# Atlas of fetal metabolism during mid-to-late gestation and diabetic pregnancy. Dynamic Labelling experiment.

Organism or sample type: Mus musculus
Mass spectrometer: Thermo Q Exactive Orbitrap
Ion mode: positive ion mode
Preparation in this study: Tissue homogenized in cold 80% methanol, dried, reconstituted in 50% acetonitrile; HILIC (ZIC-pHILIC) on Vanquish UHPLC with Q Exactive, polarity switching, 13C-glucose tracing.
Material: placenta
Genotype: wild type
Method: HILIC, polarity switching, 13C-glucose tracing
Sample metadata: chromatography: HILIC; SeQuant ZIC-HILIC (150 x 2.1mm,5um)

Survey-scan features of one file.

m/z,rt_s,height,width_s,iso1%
595.9310,562,1.9e4,17,-
146.9801,562,1.8e4,188,-
337.1707,562,1.8e4,14,-
681.2098,562,1.7e4,20,-
299.0840,562,1.6e4,13,-
671.9235,562,1.2e4,13,-
680.9230,562,1.1e4,24,-
545.9569,562,1.0e4,13,-
681.4959,562,8.8e3,13,-
596.3091,562,8.5e3,41,-
953.0923,562,6.1e3,31,-
173.1363,562,4.7e3,31,-
84.0812,562,4.2e3,31,-
144.1381,562,4.0e3,51,-
290.1449,565,3.4e4,14,-
593.0580,565,1.0e4,14,-
470.9536,565,1.0e4,13,-
157.0969,565,7.7e3,370,-
121.9661,565,7.0e3,175,-
794.5779,565,6.8e3,13,-
209.0684,568,5.2e4,68,-
667.2265,568,4.8e4,24,30
325.1118,568,3.7e4,24,17
649.2167,568,2.2e4,24,24
487.1642,568,1.9e4,24,-
342.1382,568,8.2e3,24,-
831.5820,568,7.8e3,13,190
119.0396,568,5.6e3,45,-
186.1851,568,4.8e3,31,-
113.0962,568,4.8e3,263,-
621.1917,572,7.9e4,20,58
709.6459,572,6.7e4,17,31
993.5045,572,6.3e4,17,13
993.7046,572,5.2e4,20,-
993.3038,572,5.1e4,17,30
710.5053,572,4.8e4,17,-
993.9049,572,4.4e4,24,-
304.1605,572,4.1e4,13,-
276.1546,572,4.1e4,17,-
192.0498,572,3.5e4,17,-
